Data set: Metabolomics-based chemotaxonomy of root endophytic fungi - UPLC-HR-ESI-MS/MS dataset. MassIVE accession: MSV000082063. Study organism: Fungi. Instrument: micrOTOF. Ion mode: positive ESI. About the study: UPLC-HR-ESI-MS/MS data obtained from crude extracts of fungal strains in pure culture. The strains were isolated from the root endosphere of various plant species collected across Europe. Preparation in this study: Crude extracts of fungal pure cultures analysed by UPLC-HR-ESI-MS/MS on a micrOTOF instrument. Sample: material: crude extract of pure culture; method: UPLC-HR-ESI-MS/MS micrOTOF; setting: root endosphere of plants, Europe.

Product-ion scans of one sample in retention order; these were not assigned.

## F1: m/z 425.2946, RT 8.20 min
strong (>30%): 95.082 95.089 96.088 107.081 149.126 149.133 229.147 229.157 411.667 411.693

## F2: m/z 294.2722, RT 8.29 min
strong (>30%): 95.082 105.060 105.067 105.073 109.089 109.095 109.102 109.108 109.115 234.135

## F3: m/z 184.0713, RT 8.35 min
strong (>30%): 102.094 102.113 102.138 123.040 146.170 147.039

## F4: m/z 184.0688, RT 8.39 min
strong (>30%): 102.126
medium (5-30%): 103.136 106.917 142.076

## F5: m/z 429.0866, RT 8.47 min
strong (>30%): 123.040 123.082 123.118 133.100 171.075 187.109 265.147 411.667 411.693 411.770

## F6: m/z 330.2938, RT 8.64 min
strong (>30%): 95.082 95.089 121.096 121.103 139.109 252.256 252.266 252.276 282.261 282.271

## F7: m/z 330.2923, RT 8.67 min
strong (>30%): 95.076 95.082 95.089 95.095 96.070 96.076 97.062 124.042 145.097 145.105

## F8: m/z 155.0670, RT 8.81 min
strong (>30%): 125.099

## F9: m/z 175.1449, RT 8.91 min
strong (>30%): 96.082 96.088 98.091 98.097 98.103 155.886

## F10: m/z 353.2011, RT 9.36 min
strong (>30%): 107.048 149.064 163.031
medium (5-30%): 107.081 119.078 123.033 123.075 158.106 160.116 185.133

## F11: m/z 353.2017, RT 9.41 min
strong (>30%): 107.048 107.081 121.096
medium (5-30%): 95.058 135.086 165.089 177.116 184.089 261.139 273.065

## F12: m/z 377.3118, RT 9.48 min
strong (>30%): 95.070 95.076 95.082 107.075 107.081 137.131 147.108 147.116 175.144 175.152

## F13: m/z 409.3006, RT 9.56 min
strong (>30%): 109.095 163.031 163.039 225.041 254.217 254.227 254.237 271.158 271.168 284.185

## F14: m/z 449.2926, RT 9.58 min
strong (>30%): 102.113 102.119 102.126 102.132 411.667 411.693 411.770
medium (5-30%): 97.099 163.120 289.066

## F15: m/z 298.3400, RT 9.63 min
strong (>30%): 97.990 107.081 117.056 131.078 147.124 155.007 156.982 167.078 209.035 298.339

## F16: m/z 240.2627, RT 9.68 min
strong (>30%): 102.126
medium (5-30%): 101.006 101.946 103.129 157.093 165.162 170.096 173.141 199.137 225.156

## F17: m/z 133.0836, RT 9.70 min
strong (>30%): 125.099

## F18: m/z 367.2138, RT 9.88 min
strong (>30%): 95.070 95.076 95.082 177.032 177.040 177.049 177.057
medium (5-30%): 99.119 201.087 249.059

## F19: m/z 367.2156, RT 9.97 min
strong (>30%): 95.076 95.082 97.099 97.106 102.119 102.126 107.081 107.088 177.057 210.138

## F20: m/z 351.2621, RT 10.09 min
strong (>30%): 136.121 149.133 160.116 173.091 173.099 177.150 177.159 203.172 212.233 231.847

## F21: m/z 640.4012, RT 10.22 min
strong (>30%): 196.128 214.144 215.130 314.187 411.667 411.693 411.770
medium (5-30%): 168.138 186.137 427.288

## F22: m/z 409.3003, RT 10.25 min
strong (>30%): 95.076 95.082 135.115 195.107 213.123 214.125 253.165 265.157 267.167 409.299

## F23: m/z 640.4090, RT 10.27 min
strong (>30%): 196.128 196.137 247.058 302.998 313.220 411.667 411.693 411.770
medium (5-30%): 294.207 340.297

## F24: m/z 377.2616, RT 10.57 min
strong (>30%): 95.076 95.082 109.095 121.089 121.096 133.093 133.100 160.108 160.116 176.146

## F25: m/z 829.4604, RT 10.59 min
strong (>30%): 244.132 262.136 411.693 649.860
medium (5-30%): 246.141 263.134 337.012 339.278 395.805 411.770

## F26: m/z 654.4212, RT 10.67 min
strong (>30%): 196.128 210.138 214.134 228.158 411.667 411.693 411.770 649.860
medium (5-30%): 133.086 316.194

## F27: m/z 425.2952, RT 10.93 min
strong (>30%): 97.099 105.067 121.061 189.086 231.132 411.693
medium (5-30%): 97.093 107.081 123.118 411.667

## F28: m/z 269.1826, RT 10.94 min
strong (>30%): 95.076 95.082 105.067 111.081 115.953 116.974 172.123 195.107 201.159 214.125

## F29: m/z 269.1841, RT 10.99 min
strong (>30%): 102.126 120.957 131.078 142.068 147.054 150.962 157.093 161.074 166.119 225.041

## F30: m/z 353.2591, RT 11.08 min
strong (>30%): 95.076 95.082 95.089 95.095 96.082 96.088 97.099 109.095 109.102
medium (5-30%): 98.103

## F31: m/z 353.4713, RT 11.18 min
strong (>30%): 95.082 96.088 97.093 97.099 121.048 121.055 121.061 121.096 121.103 138.129

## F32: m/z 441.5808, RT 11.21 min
strong (>30%): 109.095 125.134 149.087 173.091 175.144 189.086 191.109 411.667 411.693 411.770

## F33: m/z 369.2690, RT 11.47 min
strong (>30%): 95.082 95.089 105.067 107.081 109.095 119.085 121.096 147.108 159.113 173.124

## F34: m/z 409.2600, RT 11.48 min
strong (>30%): 95.082 109.102 173.091 201.123 223.140 284.163 296.204
medium (5-30%): 159.113 171.116 265.157

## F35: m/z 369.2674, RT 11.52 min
strong (>30%): 95.076 95.082 95.089 105.067 133.100 135.108 145.097 147.116 175.136 239.166

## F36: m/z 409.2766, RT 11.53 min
strong (>30%): 95.082 95.089 111.114 171.108 173.091 173.099 173.108 173.116 284.163 284.174

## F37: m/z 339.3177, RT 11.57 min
strong (>30%): 95.076 95.082 95.089 97.093 97.099 97.106 109.102 121.103 135.108 135.115

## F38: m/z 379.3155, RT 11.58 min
strong (>30%): 95.076 95.082 95.089 107.081 107.088 178.166 178.174 214.004 214.014 214.023

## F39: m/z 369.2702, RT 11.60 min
strong (>30%): 95.082 95.089 95.095 97.099 97.106 99.037 137.124 156.140 156.148 241.164

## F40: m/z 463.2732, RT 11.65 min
strong (>30%): 149.126 149.133 245.135 355.207 355.219 355.290 411.667 411.693 411.770 463.279

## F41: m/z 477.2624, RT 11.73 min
strong (>30%): 173.091 191.100 411.667
medium (5-30%): 135.108 157.006 192.093 192.120 394.328 411.693 411.770

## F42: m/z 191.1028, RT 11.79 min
strong (>30%): 106.897 106.904 106.911 125.113 143.160 143.168 143.176 155.886

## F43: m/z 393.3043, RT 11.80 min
strong (>30%): 95.076 95.082 95.089 107.081 112.074 123.075 350.280 350.292 350.304 350.316

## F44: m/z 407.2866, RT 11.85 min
strong (>30%): 97.093 97.099 171.108 173.091 189.121 227.142 249.159 267.126 268.175 407.284

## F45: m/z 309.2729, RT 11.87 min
strong (>30%): 95.082 95.089 109.102 121.089 131.086 133.064 160.937 165.081 183.117 306.201

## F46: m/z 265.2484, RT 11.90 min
strong (>30%): 95.082 95.089 95.095 98.973 98.980 98.986 120.085 141.985 141.993 173.978

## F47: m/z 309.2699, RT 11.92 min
strong (>30%): 95.082 97.099 101.057 102.119 102.126 105.067 107.081 121.089 121.096 121.103

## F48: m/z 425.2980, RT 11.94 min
strong (>30%): 147.108 147.116 147.124 161.090 161.098 197.126 197.135 197.144 411.667 411.693

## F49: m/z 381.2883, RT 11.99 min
strong (>30%): 95.082 95.089 95.095 123.111 123.118 143.001 143.008 157.085 157.093 157.101

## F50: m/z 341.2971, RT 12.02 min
strong (>30%): 95.076 95.082 95.089 95.095 109.089 109.095 109.102
medium (5-30%): 95.101 97.087 97.093

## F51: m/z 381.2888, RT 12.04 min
strong (>30%): 95.076 95.082 95.089 97.100 156.982 213.995 214.004 214.014 214.032 231.151

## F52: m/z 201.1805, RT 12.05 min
strong (>30%): 109.062 118.082 121.062 122.913 129.065

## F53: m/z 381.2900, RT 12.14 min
strong (>30%): 95.076 95.082 95.089 113.132
medium (5-30%): 99.043 110.112 137.124 137.131 157.093 252.186

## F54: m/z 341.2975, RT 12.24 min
strong (>30%): 95.089 95.095 95.101 103.071 158.977 158.985 158.993 164.967 177.116 177.125

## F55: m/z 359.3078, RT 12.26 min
strong (>30%): 95.076 95.082 95.089 95.095 95.101 97.100 97.106 105.067 109.095 109.102

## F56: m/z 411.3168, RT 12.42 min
strong (>30%): 95.076 95.082 95.089 107.075 107.081 109.095 109.102 161.082 191.100 191.109

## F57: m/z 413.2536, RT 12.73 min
strong (>30%): 117.063 131.093 144.089 145.105 147.116 158.977 241.144 301.143 411.667 411.693

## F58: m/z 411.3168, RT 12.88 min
strong (>30%): 95.076 95.082 95.089 109.095 109.102 175.094 175.102 268.175 268.186 411.319

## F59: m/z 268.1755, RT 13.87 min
strong (>30%): 100.101 100.108 144.982 173.091 179.083 198.135 221.246 225.175 232.098 237.157

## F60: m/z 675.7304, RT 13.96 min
strong (>30%): 117.091 253.195 323.281 323.292 323.304 411.667 411.693 411.770 649.860 649.892

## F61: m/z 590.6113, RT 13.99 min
strong (>30%): 312.299 312.310 312.321 312.333 395.363 395.376 411.667 411.693 411.770 590.611

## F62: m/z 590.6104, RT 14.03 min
strong (>30%): 411.667 411.693
medium (5-30%): 124.050 137.131 149.133 283.265 313.310 338.308 411.770 588.406
